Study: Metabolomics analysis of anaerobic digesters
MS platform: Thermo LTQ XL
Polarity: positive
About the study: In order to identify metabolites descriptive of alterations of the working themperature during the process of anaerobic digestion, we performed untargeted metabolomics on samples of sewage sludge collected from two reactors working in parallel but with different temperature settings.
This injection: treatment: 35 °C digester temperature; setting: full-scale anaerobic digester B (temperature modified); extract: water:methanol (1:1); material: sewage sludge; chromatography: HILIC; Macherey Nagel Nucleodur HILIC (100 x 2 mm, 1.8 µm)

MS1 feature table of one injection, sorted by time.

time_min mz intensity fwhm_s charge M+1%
15.02 286.119 2.5e4 8 - -
15.02 185.021 1.5e4 49 - -
15.02 158.000 1.4e4 30 - -
15.02 406.203 8.2e3 10 - -
15.04 164.107 7.5e4 9 - -
15.04 217.049 6.8e4 44 - -
15.04 81.520 2.9e4 7 - -
15.04 177.007 2.1e4 33 - -
15.04 117.113 1.9e4 27 - -
15.04 82.026 1.0e4 10 - -
15.04 193.143 9.4e3 10 - -
15.05 261.047 1.7e4 47 - -
15.05 232.929 1.1e4 17 - -
15.05 391.224 9.7e3 9 - -
15.06 157.997 1.2e4 8 - -
15.06 218.029 1.2e4 21 - -
15.06 146.980 1.1e4 20 - -
15.06 147.112 1.0e4 18 - -
15.06 217.104 8.8e3 11 - -
15.06 192.052 8.4e3 11 - -
15.09 196.955 1.3e4 11 - -
15.11 158.984 2.4e4 21 - -
15.11 793.247 1.5e4 13 - -
15.11 221.022 1.2e4 5 - -
15.11 167.110 1.0e4 8 - -
15.11 109.076 8.7e3 11 - -
15.12 198.950 3.5e4 18 - -
15.12 435.250 3.1e4 11 - -
15.12 146.093 2.8e4 11 - -
15.12 139.992 2.0e4 13 - -
15.12 104.107 1.6e4 22 - -
15.12 496.956 1.6e4 6 - -
15.12 153.090 1.4e4 24 - -
15.12 436.944 1.2e4 9 - -
15.12 326.067 1.1e4 9 - -
15.12 219.021 1.1e4 9 - -
15.14 287.116 7.5e4 19 - -
15.14 256.940 1.5e4 15 - -
15.14 262.042 1.5e4 20 - -
15.15 98.975 5.6e4 4 - -
15.15 164.116 2.6e4 25 - -
15.15 620.593 1.5e4 12 - -
15.15 330.897 1.2e4 33 - -
15.17 123.091 3.9e5 8 - -
15.17 81.987 4.5e4 20 - -
15.17 474.976 2.5e4 7 - -
15.18 158.012 3.9e5 11 - -
15.18 200.018 4.1e4 13 - -
15.20 240.015 1.6e4 29 - -
15.20 262.981 1.4e4 48 - -
15.20 167.110 9.4e3 4 - -
15.20 162.989 9.0e3 4 - -
15.21 164.107 6.0e4 11 - -
15.21 146.099 8.8e3 6 - -
15.21 299.986 8.0e3 7 - -
15.23 59.059 2.4e4 11 - -
15.23 638.405 1.2e4 22 - -
15.26 200.019 3.9e4 4 - -
15.26 159.015 1.6e4 20 - -
15.26 199.001 1.2e4 19 - -
15.26 255.943 9.6e3 6 - -
15.27 287.116 7.2e4 22 - -
15.27 98.975 5.4e4 7 - -
15.27 158.986 2.6e4 19 - -
15.27 159.999 1.9e4 18 - -
15.27 455.348 1.8e4 37 - -
15.27 168.122 1.1e4 14 - -
15.29 218.974 1.3e4 15 - -
15.29 193.143 1.1e4 19 - -
15.29 212.086 1.1e4 6 - -
15.30 123.091 4.0e5 10 - -
15.30 241.528 2.2e4 15 - -
15.30 638.003 2.1e4 7 - -
15.30 158.981 1.8e4 15 - -
15.30 81.520 1.1e4 7 - -
15.30 279.038 9.3e3 9 - -
15.32 112.895 2.1e4 21 - -
15.32 118.086 1.9e4 14 - -
15.32 146.093 1.7e4 5 - -
15.32 512.929 1.2e4 18 - -
15.35 218.996 3.6e4 4 - -
15.35 260.957 8.9e3 4 - -
15.36 143.994 1.5e4 24 - -
15.36 167.109 1.0e4 7 - -
15.36 164.121 9.8e3 12 - -
15.37 146.094 2.1e4 7 - -
15.37 257.967 1.6e4 55 - -
15.37 204.141 1.6e4 43 - -
15.37 98.000 1.0e4 9 - -
15.37 228.494 1.0e4 12 - -
15.39 165.109 2.4e5 52 - -
15.39 114.091 2.7e4 12 - -
15.39 325.072 1.7e4 14 - -
15.39 296.927 8.7e3 4 - -
15.40 178.125 2.9e4 40 - -
15.40 638.202 1.6e4 19 - -
15.40 194.681 1.1e4 29 - -
15.40 436.944 9.0e3 14 - -
15.43 246.206 2.3e4 12 - -
15.43 480.280 9.9e3 20 - -
15.43 186.042 9.4e3 6 - -
15.43 306.996 8.9e3 6 - -
15.43 321.130 8.7e3 6 - -
15.43 155.154 8.2e3 8 - -
15.45 158.012 3.2e5 16 - -
15.45 158.985 2.7e4 12 - -
15.45 104.992 2.1e4 19 - -
15.45 200.009 1.4e4 7 - -
15.45 158.988 1.2e4 12 - -
15.45 330.896 9.1e3 8 - -
15.46 164.106 7.2e4 11 - -
15.46 200.018 5.2e4 14 - -
15.46 98.975 4.0e4 10 - -
15.46 629.398 2.4e4 10 - -
15.46 105.042 2.2e4 11 - -
15.46 286.119 2.1e4 14 - -
15.46 370.295 1.5e4 27 - -
15.46 274.274 1.4e4 14 - -
15.46 98.964 1.1e4 27 - -
15.46 568.332 1.1e4 9 - -
15.46 199.180 9.8e3 12 - -
15.46 452.918 9.4e3 7 - -
15.48 144.981 2.7e4 7 - -
15.48 268.097 2.0e4 6 - -
15.48 655.813 1.4e4 30 - -
15.49 98.975 4.1e4 10 - -
15.49 647.210 1.9e4 8 - -
15.49 166.114 1.7e4 39 - -
15.49 664.621 1.1e4 6 - -
15.49 157.997 9.6e3 6 - -
15.51 192.141 5.6e4 89 - -
15.51 81.520 1.7e4 11 - -
15.51 262.042 1.5e4 10 - -
15.51 629.599 1.4e4 5 - -
15.51 524.305 1.3e4 30 - -
15.51 168.123 1.1e4 13 - -
15.51 258.971 1.0e4 7 - -
15.52 199.941 8.7e3 27 - -
15.54 146.094 1.9e4 12 - -
15.54 117.113 1.6e4 28 - -
15.54 391.284 1.6e4 32 - -
15.54 267.172 1.3e4 10 - -
15.55 81.987 4.7e4 14 - -
15.55 164.118 1.7e4 11 - -
15.55 496.956 1.2e4 18 - -
15.55 590.425 1.1e4 10 - -
15.57 200.042 2.4e4 7 - -
15.57 638.403 1.1e4 8 - -
15.57 164.122 1.0e4 10 - -
15.57 646.807 9.9e3 6 - -
15.58 196.954 1.6e4 4 - -
15.58 146.980 1.6e4 22 - -
15.58 277.477 1.3e4 26 - -
15.58 195.122 8.3e3 12 - -
15.60 165.116 1.6e4 4 - -
15.60 197.955 1.5e4 66 - -
15.60 455.347 1.3e4 22 - -
15.60 260.957 1.2e4 9 - -
15.60 436.254 1.1e4 5 - -
15.60 458.351 1.0e4 10 - -
15.61 163.132 9.8e3 13 - -
15.63 60.063 3.4e4 19 - -
15.63 151.096 1.5e4 33 - -
15.63 194.681 8.0e3 5 - -
15.64 287.116 8.2e4 36 - -
15.64 150.094 1.6e4 25 - -
15.64 256.951 1.6e4 43 - -
15.64 139.992 1.1e4 19 - -
15.66 98.975 4.2e4 4 - -
15.66 146.093 2.0e4 11 - -
15.66 647.210 1.4e4 11 - -
15.66 201.020 1.3e4 17 - -
15.66 206.991 8.8e3 7 - -
15.67 105.042 1.9e4 15 - -
15.67 256.939 1.5e4 15 - -
15.68 355.944 8.3e3 9 - -
15.70 656.016 2.2e4 12 - -
15.70 259.060 1.5e4 5 - -
15.70 168.122 1.2e4 19 - -
15.70 330.897 1.1e4 19 - -
15.70 158.000 1.1e4 24 - -
15.70 212.086 1.0e4 8 - -
15.70 162.989 8.5e3 6 - -
15.71 98.975 3.9e4 12 - -
15.71 166.113 1.2e4 12 - -
15.73 158.012 2.7e5 11 - -
15.74 117.113 2.6e4 6 - -
15.74 112.895 2.0e4 34 - -
15.74 164.079 1.3e4 28 - -
15.74 164.140 1.2e4 33 - -
15.74 232.929 1.1e4 15 - -
15.74 163.132 9.1e3 9 - -
15.76 200.019 3.4e4 14 - -
15.76 326.067 1.9e4 18 - -
15.76 146.094 1.9e4 8 - -
15.76 655.613 1.9e4 12 - -
15.76 261.047 1.5e4 12 - -
15.76 411.321 1.4e4 12 - -
15.77 256.952 1.3e4 17 - -
15.77 646.808 1.0e4 8 - -
15.80 191.022 1.5e4 6 - -
15.80 664.619 1.2e4 16 - -
15.80 288.117 1.1e4 8 - -
15.80 301.983 8.4e3 8 - -
15.82 436.944 1.4e4 10 - -
15.82 223.010 1.3e4 37 - -
15.82 665.019 1.0e4 11 - -
15.82 200.105 9.9e3 45 - -
15.82 193.143 8.4e3 12 - -
15.82 114.892 8.2e3 25 - -
15.83 164.106 4.7e4 14 - -
15.83 255.989 2.5e4 15 - -
15.83 326.065 1.4e4 4 - -
15.83 325.073 1.2e4 20 - -
15.83 201.020 1.1e4 11 - -
15.83 239.106 9.6e3 6 - -
15.85 200.944 1.1e4 6 - -
15.86 200.013 1.7e4 25 - -
15.86 664.819 1.5e4 32 - -
15.88 124.094 2.2e4 29 - -
15.88 202.056 1.3e4 16 - -
15.89 200.014 1.6e4 18 - -
15.89 72.879 1.1e4 57 - -
15.91 673.825 1.3e4 5 - -
15.91 647.009 1.0e4 9 - -
15.91 218.943 9.9e3 5 - -
15.91 98.000 9.7e3 10 - -
15.91 218.974 8.2e3 12 - -
15.92 155.154 1.0e4 18 - -
15.94 158.994 1.5e4 9 - -
15.94 355.945 1.3e4 8 - -
15.94 81.520 1.0e4 15 - -
15.94 172.907 8.3e3 7 - -
15.95 98.975 2.9e4 8 - -
15.95 365.156 1.1e4 14 - -
15.95 185.021 9.5e3 15 - -
15.95 259.059 9.2e3 5 - -
15.97 277.478 1.9e4 8 - -
15.97 104.992 1.5e4 14 - -
15.97 261.047 1.1e4 9 - -
15.97 503.375 1.1e4 10 - -
15.97 508.331 8.9e3 15 - -
15.98 268.102 1.6e4 10 - -
15.98 664.418 1.4e4 9 - -
15.98 673.624 1.4e4 8 - -
15.98 330.336 1.2e4 19 - -
15.98 164.118 1.1e4 15 - -
15.98 164.099 1.1e4 9 - -
16.00 325.072 1.1e4 5 - -
16.00 159.015 9.7e3 13 - -
16.00 196.954 8.9e3 13 - -
16.01 120.966 4.9e4 6 - -
16.01 268.096 2.4e4 8 - -
16.01 177.006 1.5e4 5 - -
16.01 647.208 1.3e4 12 - -
16.01 143.994 1.1e4 28 - -
16.01 321.130 9.8e3 12 - -
16.01 194.681 9.7e3 36 - -
16.01 199.941 9.5e3 12 - -
16.03 79.990 1.4e4 8 - -
16.03 87.091 1.2e4 17 - -
16.04 118.086 3.4e4 49 - -
16.04 77.071 2.9e4 60 - -
16.04 114.091 1.6e4 6 - -
16.04 124.086 9.1e3 21 - -
16.05 166.114 1.5e4 13 - -
16.05 153.090 1.2e4 46 - -
16.05 59.062 1.2e4 9 - -
16.05 301.008 8.6e3 16 - -
16.07 436.944 1.1e4 15 - -
16.07 166.116 9.4e3 7 - -
16.07 223.010 8.9e3 15 - -
16.08 98.975 2.7e4 4 - -
16.08 199.001 9.6e3 36 - -
16.10 164.120 9.3e3 11 - -
16.10 172.908 8.6e3 7 - -
16.11 391.224 8.0e3 7 - -
16.13 139.990 8.6e3 24 - -
16.14 176.139 2.6e4 52 - -
16.14 158.986 2.1e4 14 - -
16.14 213.934 2.0e4 31 - -
16.14 256.944 9.1e3 7 - -
16.16 114.091 2.0e4 18 - -
16.16 117.113 1.6e4 11 - -
16.16 200.032 1.2e4 20 - -
16.16 200.007 1.2e4 8 - -
16.16 590.424 1.0e4 56 - -
16.17 242.087 8.2e3 7 - -
16.19 463.306 1.7e4 7 - -
16.19 665.018 1.5e4 9 - -
16.19 139.991 8.6e3 12 - -
16.20 98.975 2.8e4 10 - -
16.20 330.336 1.1e4 20 - -
16.22 112.895 2.0e4 36 - -
16.22 655.381 9.9e3 7 - -
16.23 200.018 3.1e4 15 - -
16.23 81.520 1.1e4 13 - -
16.23 673.823 1.1e4 6 - -
16.23 296.927 8.2e3 7 - -
16.25 200.019 3.8e4 12 - -
16.28 158.012 2.3e5 26 - -
16.28 256.952 1.6e4 32 - -
16.28 177.006 1.2e4 12 - -
16.28 90.525 1.1e4 13 - -
16.28 59.073 9.6e3 185 - -
16.29 330.897 1.2e4 28 - -
16.29 286.106 1.1e4 19 - -
16.29 167.110 9.3e3 8 - -
16.31 463.301 2.7e4 12 - -
16.31 326.067 1.3e4 14 - -
16.31 72.879 1.0e4 43 - -
16.31 208.990 8.6e3 4 - -
16.32 198.185 3.3e4 39 - -
16.32 170.128 2.2e4 40 - -
16.32 66.149 1.2e4 65 - -
16.32 207.158 1.1e4 16 - -
16.32 217.104 8.9e3 6 - -
16.32 202.055 8.8e3 11 - -
16.32 503.376 8.6e3 9 - -
16.34 165.109 1.6e5 17 - -
16.34 87.091 5.7e4 9 - -
16.34 200.026 4.7e4 26 - -
16.34 286.119 1.9e4 20 - -
16.34 664.620 1.6e4 16 - -
16.34 83.060 1.1e4 9 - -
16.34 168.122 1.0e4 4 - -
16.34 256.939 1.0e4 30 - -
16.34 411.321 8.9e3 14 - -
16.35 104.992 1.4e4 7 - -
16.37 287.116 7.4e4 22 - -
16.37 164.107 7.4e4 14 - -
16.37 200.019 4.3e4 13 - -
16.37 59.059 4.2e4 13 - -
16.37 183.047 1.5e4 28 - -
16.37 455.347 1.4e4 41 - -
16.37 153.089 1.3e4 16 - -
16.37 96.921 1.3e4 88 - -
16.37 243.287 1.2e4 26 - -
16.38 98.975 3.1e4 8 - -
16.38 150.094 1.1e4 21 - -
16.38 355.945 9.5e3 8 - -
16.38 139.990 9.1e3 26 - -
16.38 691.034 8.7e3 7 - -
16.41 208.990 1.2e4 17 - -
16.41 167.963 1.1e4 10 - -
16.42 193.143 1.2e4 53 - -
16.42 302.305 9.4e3 18 - -
16.42 358.368 8.8e3 8 - -
16.44 101.071 5.7e4 71 - -
16.44 325.072 1.9e4 16 - -
16.44 164.079 1.3e4 11 - -
16.44 261.047 1.2e4 8 - -
16.48 171.149 7.0e4 204 - -
16.48 105.042 1.9e4 18 - -
16.48 79.990 1.4e4 11 - -
16.48 90.525 1.4e4 7 - -
16.48 201.020 1.3e4 19 - -
16.48 572.942 1.1e4 16 - -
16.48 82.970 9.0e3 47 - -
16.50 88.075 9.7e4 64 - -
16.50 218.996 2.7e4 6 - -
16.50 164.080 1.0e4 18 - -
16.50 60.057 1.0e4 8 - -
16.50 114.892 8.1e3 7 - -
16.51 146.093 3.0e4 6 - -
16.51 279.158 2.4e4 11 - -
16.51 98.975 1.8e4 8 - -
16.51 158.986 1.8e4 9 - -
16.51 344.166 1.2e4 37 - -
16.53 326.067 1.2e4 25 - -
16.53 167.110 1.0e4 10 - -
16.53 257.967 9.8e3 13 - -
16.53 282.013 8.6e3 6 - -
16.53 195.122 8.3e3 6 - -
16.54 74.096 1.2e5 119 - -
16.54 458.349 1.5e4 19 - -
16.56 286.119 1.8e4 17 - -
16.56 155.154 1.4e4 15 - -
16.56 96.921 1.1e4 16 - -
16.56 320.978 1.0e4 7 - -
16.56 163.132 8.6e3 9 - -
16.57 165.109 1.7e5 22 - -
16.57 287.116 7.4e4 12 - -
16.57 200.031 1.5e4 15 - -
16.57 164.118 1.1e4 8 - -
16.57 436.945 9.4e3 7 - -
16.57 243.287 8.3e3 7 - -
16.59 104.107 1.6e4 41 - -
16.59 274.273 1.5e4 60 - -
16.60 158.996 2.6e5 5 - -
16.60 87.091 9.3e4 29 - -
16.60 198.950 1.8e4 34 - -
16.60 691.236 1.5e4 4 - -
16.60 664.619 1.1e4 6 - -
16.60 124.086 1.0e4 44 - -
16.60 267.172 9.7e3 9 - -
16.60 256.947 9.6e3 12 - -
16.62 567.328 2.9e4 44 1 34
16.62 98.975 2.5e4 9 - -
16.62 673.424 1.5e4 6 - -
